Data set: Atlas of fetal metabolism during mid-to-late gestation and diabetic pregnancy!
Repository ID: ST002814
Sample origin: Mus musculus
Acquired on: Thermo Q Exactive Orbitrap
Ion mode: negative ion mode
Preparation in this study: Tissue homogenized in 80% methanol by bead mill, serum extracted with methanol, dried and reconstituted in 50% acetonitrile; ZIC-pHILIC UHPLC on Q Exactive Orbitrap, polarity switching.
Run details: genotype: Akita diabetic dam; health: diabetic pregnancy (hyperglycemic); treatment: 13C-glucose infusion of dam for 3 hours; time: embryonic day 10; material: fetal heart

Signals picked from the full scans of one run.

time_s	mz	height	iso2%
585	362.0503	1.3e5	-
585	138.0296	1.1e5	-
585	154.9974	8.2e4	-
585	198.9533	7.1e4	-
585	231.0867	6.8e4	-
585	201.9807	6.7e4	-
585	183.0304	6.0e4	-
585	536.0677	4.3e4	-
585	336.8980	4.2e4	-
585	95.0237	2.9e4	-
585	222.0149	2.5e4	-
585	153.0294	2.0e4	-
585	384.0325	2.0e4	-
585	402.9944	1.7e4	-
585	259.0819	1.6e4	-
585	184.9365	1.2e4	-
585	221.1815	1.1e4	-
588	132.0290	2.1e5	-
588	447.0619	6.6e4	-
588	181.0245	6.0e4	-
588	317.0985	5.8e4	-
588	505.9875	5.3e4	-
588	319.0430	3.5e4	-
588	469.0436	2.5e4	-
588	94.9822	1.3e4	-
588	261.0977	1.1e4	-
592	198.9876	1.5e5	-
592	182.9874	8.7e4	-
592	210.0037	3.4e4	-
592	164.9851	2.4e4	-
592	251.0402	1.5e4	-
592	226.1079	1.4e4	-
592	250.0102	1.3e4	-
592	173.0444	1.2e4	-
592	263.4751	1.1e4	-
592	195.0040	9.8e3	-
595	265.0423	1.4e5	-
595	160.9610	8.5e4	-
595	215.0553	8.5e4	-
595	262.0321	7.5e4	-
595	281.0040	5.7e4	-
595	220.9825	4.0e4	-
595	212.9537	3.8e4	-
595	336.9992	3.0e4	-
595	220.9700	3.0e4	-
595	236.9475	2.6e4	-
595	411.0891	2.4e4	-
595	94.9689	2.4e4	-
595	470.1091	2.0e4	-
595	527.9547	2.0e4	-
595	171.1127	1.5e4	-
595	264.0384	1.4e4	-
595	288.8861	1.2e4	-
599	303.0830	2.1e5	-
599	235.9529	7.2e4	-
599	201.1349	6.6e4	-
599	134.9598	6.0e4	-
599	274.1406	5.9e4	-
599	225.0146	5.8e4	-
599	165.0293	4.1e4	-
599	206.0087	3.9e4	-
599	155.0085	2.6e4	-
599	272.8829	2.6e4	-
599	224.0307	2.1e4	-
599	195.9050	2.0e4	-
599	313.9306	1.8e4	-
599	179.0203	1.6e4	-
599	152.9259	1.5e4	-
599	156.9508	1.3e4	-
599	188.0189	1.1e4	-
599	226.0099	1.1e4	-
602	326.9800	1.9e5	-
602	194.9050	1.6e5	-
602	116.9272	1.4e5	-
602	184.9668	1.1e5	-
602	208.0242	9.5e4	-
602	209.0196	7.5e4	-
602	154.9738	4.0e4	-
602	325.0647	2.9e4	-
602	285.0725	2.8e4	-
602	213.0032	2.6e4	-
602	256.8901	2.1e4	-
602	95.0038	1.9e4	-
602	118.9973	1.9e4	-
602	170.0812	1.7e4	-
602	197.0083	1.6e4	-
602	234.9211	1.4e4	-
602	100.0026	1.3e4	-
602	284.0482	1.3e4	-
602	310.8771	1.1e4	-
602	174.9401	1.1e4	-
602	308.9504	1.0e4	-
606	173.9565	1.2e5	-
606	206.0459	1.0e5	-
606	136.0140	6.8e4	-
606	206.9490	6.0e4	-
606	276.9313	5.4e4	-
606	348.9618	4.2e4	-
606	349.0536	3.8e4	-
606	186.0147	3.5e4	-
606	224.0193	3.2e4	-
606	286.9686	3.1e4	-
606	158.9428	2.3e4	-
606	208.9339	2.3e4	-
606	305.9939	1.9e4	-
606	170.0082	1.8e4	-
606	297.9168	1.7e4	-
606	120.0190	1.5e4	-
606	156.9538	1.5e4	-
606	290.0165	1.4e4	-
606	152.9700	1.4e4	-
606	201.0759	1.2e4	-
606	224.9473	1.0e4	-
609	122.9663	2.3e5	-
609	156.9419	2.2e5	-
609	289.0675	1.6e5	-
609	188.9383	1.5e5	-
609	232.9241	1.5e5	-
609	154.9461	1.5e5	-
609	182.0086	1.2e5	-
609	288.0834	1.1e5	-
609	140.9769	1.0e5	-
609	222.9143	1.0e5	-
609	250.0362	8.5e4	-
609	174.9537	7.9e4	-
609	228.9313	7.7e4	-
609	204.9124	7.6e4	-
609	182.8973	7.5e4	-
609	180.9571	7.0e4	-
609	217.0710	6.1e4	-
609	94.9916	5.8e4	-
609	166.9562	5.5e4	-
609	406.9017	5.3e4	-
609	138.9402	5.2e4	-
609	134.9718	4.9e4	-
609	246.9294	4.8e4	-
609	250.9472	4.7e4	-
609	290.0288	4.2e4	-
609	220.9355	3.8e4	-
609	310.9017	3.5e4	-
609	244.9052	3.2e4	-
609	148.9607	3.2e4	-
609	643.1159	3.1e4	-
609	268.0708	3.0e4	-
609	320.8950	3.0e4	-
609	294.9034	2.6e4	-
609	184.8933	2.5e4	-
609	280.9042	2.5e4	-
609	233.9236	2.3e4	-
609	272.0184	2.3e4	-
609	213.0147	2.3e4	-
609	150.9368	2.2e4	-
609	158.9749	2.2e4	-
609	190.9179	2.2e4	-
609	118.9502	2.1e4	-
609	314.8861	2.1e4	-
609	262.9070	2.0e4	-
609	328.8787	2.0e4	-
609	132.9830	2.0e4	-
609	168.9477	2.0e4	-
609	165.9422	1.9e4	-
609	310.0653	1.8e4	-
609	292.8911	1.7e4	-
609	249.0148	1.7e4	-
609	214.9330	1.7e4	-
609	192.9186	1.6e4	-
609	358.8798	1.6e4	-
609	94.9547	1.5e4	-
609	141.9652	1.5e4	-
609	176.9412	1.5e4	-
609	312.9010	1.4e4	-
609	200.9406	1.4e4	-
609	335.9015	1.3e4	-
609	377.9823	1.3e4	-
609	277.9309	1.3e4	-
609	259.9202	1.1e4	-
609	196.9278	1.1e4	-
609	184.9937	1.0e4	-
613	338.0659	1.5e5	-
613	328.9245	5.2e4	-
613	360.0477	3.8e4	-
613	312.0107	3.3e4	-
613	271.0569	2.9e4	-
613	190.0350	2.7e4	-
613	254.9187	2.2e4	-
613	307.1507	2.1e4	-
613	308.0570	1.9e4	-
613	142.9619	1.8e4	-
613	306.8969	1.7e4	-
613	249.9989	1.7e4	-
613	188.9536	1.7e4	-
613	257.9242	1.7e4	-
613	206.9366	1.6e4	-
613	224.9150	1.5e4	-
613	247.0819	1.4e4	-
613	171.9591	1.4e4	-
613	178.0135	1.4e4	-
613	76.9900	1.3e4	-
613	136.9609	1.3e4	-
613	189.9575	1.3e4	-
613	336.8684	9.8e3	-
617	168.9800	5.4e4	-
617	154.0133	5.2e4	-
617	182.9302	4.8e4	-
617	245.0662	1.8e4	-
617	222.9990	1.7e4	-
617	206.0311	1.5e4	-
617	210.9911	1.4e4	-
617	167.0527	1.2e4	-
620	156.0038	2.7e5	-
620	655.1090	7.7e4	-
620	112.0139	6.9e4	-
620	216.9336	6.8e4	-
620	236.0230	5.2e4	-
620	374.9509	4.7e4	-
620	234.9318	3.6e4	-
620	177.9861	3.1e4	-
624	262.9529	3.2e5	-
624	150.9611	1.6e5	-
624	588.0737	1.0e5	-
624	88.9954	9.6e4	-
624	184.9370	7.0e4	-
624	128.9792	6.5e4	-
624	340.9298	6.1e4	-
624	132.9937	6.1e4	-
624	168.9592	5.6e4	-
624	142.9796	5.6e4	-
624	649.0939	5.0e4	-
624	278.0311	4.6e4	-
624	126.9426	4.6e4	-
624	267.9820	3.7e4	-
624	166.9353	3.3e4	-
624	99.9881	2.7e4	-
624	234.0037	2.7e4	-
624	610.1117	2.2e4	-
624	222.9676	1.9e4	-
624	667.0632	1.8e4	-
624	202.9353	1.3e4	-
627	366.9262	2.7e5	-
627	270.9387	2.2e5	-
627	287.9528	1.9e5	-
627	88.9774	1.4e5	-
627	166.9740	1.4e5	-
627	209.9750	1.4e5	-
627	144.9442	1.2e5	-
627	300.0754	1.2e5	-
627	290.9467	1.1e5	-
627	128.9667	1.1e5	-
627	201.0395	9.7e4	-
627	202.9404	9.7e4	-
627	289.9486	9.2e4	-
627	88.9961	9.0e4	-
627	88.9895	7.6e4	-
627	365.9298	7.2e4	-
627	182.9921	7.1e4	-
627	348.9157	7.1e4	-
627	88.9643	6.8e4	-
627	186.9640	6.6e4	-
627	444.9034	6.5e4	-
627	269.9423	5.4e4	-
627	198.0146	5.4e4	-
627	112.9866	4.9e4	-
627	230.9121	4.6e4	-
627	148.9536	4.4e4	-
627	314.9456	4.1e4	-
627	203.0551	4.1e4	-
627	154.0245	4.1e4	-
627	281.0509	3.2e4	-
627	753.0738	3.2e4	-
627	88.9929	3.2e4	-
627	392.9226	3.1e4	-
627	88.9808	3.1e4	-
627	184.9533	3.0e4	-
627	211.9708	2.8e4	-
627	148.9659	2.3e4	-
627	231.0503	2.1e4	-
627	166.0650	1.6e4	-
627	171.9094	1.6e4	-
627	313.9489	1.6e4	-
630	709.1109	2.0e5	-
630	298.9163	1.5e5	-
630	731.0936	9.9e4	-
630	230.9185	6.6e4	-
630	376.8937	4.1e4	-
630	224.9105	4.0e4	-
630	829.0594	3.8e4	-
630	230.9061	3.7e4	-
630	184.9516	3.5e4	-
630	246.8839	3.3e4	-
630	230.9630	2.0e4	-
634	298.9531	1.6e5	-
634	328.8859	7.8e4	-
634	306.8918	6.8e4	-
634	272.9195	5.2e4	-
634	186.9545	4.9e4	-
634	89.0085	4.7e4	-
634	322.8692	4.5e4	-
634	99.0074	4.0e4	-
634	170.9922	3.9e4	-
634	448.8349	3.5e4	-
634	426.8401	3.4e4	-
634	261.0723	2.5e4	-
634	180.9802	2.3e4	-
634	210.9126	2.1e4	-
634	185.1537	1.8e4	-
634	250.1444	1.6e4	-
634	88.0027	1.4e4	-
637	314.8637	3.0e5	22
637	330.8411	2.7e5	-
637	236.9373	2.3e5	-
637	194.9549	2.0e5	-
637	218.9042	2.0e5	-
637	406.0143	1.7e5	-
637	194.9163	1.5e5	-
637	194.9340	1.3e5	-
637	352.8321	8.4e4	-
637	338.8535	6.6e4	-
637	194.9388	6.5e4	-
637	330.8503	5.8e4	-
637	198.9181	4.0e4	-
637	214.9683	3.7e4	-
637	472.7803	3.6e4	-
637	356.8873	3.3e4	-
637	139.9687	2.3e4	-
637	138.9363	2.1e4	-
637	310.0432	1.9e4	-
637	118.9029	1.6e4	-
637	173.1173	1.5e4	-
637	155.1066	1.4e4	-
637	527.9575	1.3e4	-
640	96.9688	3.3e5	-
640	434.8249	2.1e5	-
640	254.8936	1.9e5	-
640	232.8825	1.8e5	-
640	96.9478	1.7e5	-
640	456.8072	1.4e5	-
640	176.9158	1.4e5	-
640	434.8120	1.3e5	-
640	232.8737	1.3e5	-
640	96.9838	1.1e5	-
640	97.9581	1.1e5	-
640	412.8424	1.0e5	-
640	96.9619	9.8e4	-
640	450.7876	9.5e4	-
640	316.8715	9.2e4	-
640	183.0281	7.8e4	-
640	79.9557	7.2e4	-
640	238.8782	6.9e4	-
640	427.9959	6.5e4	-
640	352.8225	6.4e4	-
640	503.9813	6.2e4	-
640	292.8944	6.1e4	-
640	525.9641	4.5e4	-
640	96.9715	4.2e4	-
640	96.9546	4.2e4	-
640	217.9079	3.9e4	-
640	294.8860	3.6e4	-
640	576.7569	3.4e4	-
640	218.9123	3.2e4	-
640	332.8369	3.0e4	-
640	198.9264	2.9e4	-
640	358.8674	2.7e4	-
640	218.8932	2.3e4	-
640	198.0034	2.2e4	-
640	236.1731	2.1e4	-
640	414.8363	2.0e4	-
640	395.0866	1.7e4	-
640	281.2481	1.5e4	-
643	238.8907	2.1e5	-
643	308.0474	2.1e5	-
643	182.9353	1.3e5	-
643	136.9387	1.3e5	-
643	182.9876	1.1e5	-
643	131.0336	7.4e4	-
643	134.9147	6.9e4	-
643	218.9434	6.9e4	-
643	254.8559	6.7e4	-
643	296.9212	6.5e4	-
643	374.8982	5.7e4	-
643	194.9589	5.4e4	-
643	184.9319	4.5e4	-
643	254.8647	4.3e4	-
643	136.9511	4.2e4	-
643	358.8274	3.9e4	-
643	352.9578	3.8e4	-
643	137.9393	3.7e4	-
643	180.9416	3.1e4	-
643	547.9453	3.0e4	-
643	185.0268	2.6e4	-
643	456.7942	2.6e4	-
643	410.8602	2.0e4	-
643	320.8825	1.9e4	-
643	278.9105	1.8e4	-
643	374.8142	1.8e4	-
643	295.9246	1.4e4	-
643	297.2429	1.1e4	-
643	253.0860	1.0e4	-
647	270.9250	2.7e5	-
647	158.9333	2.1e5	-
647	152.9163	1.5e5	-
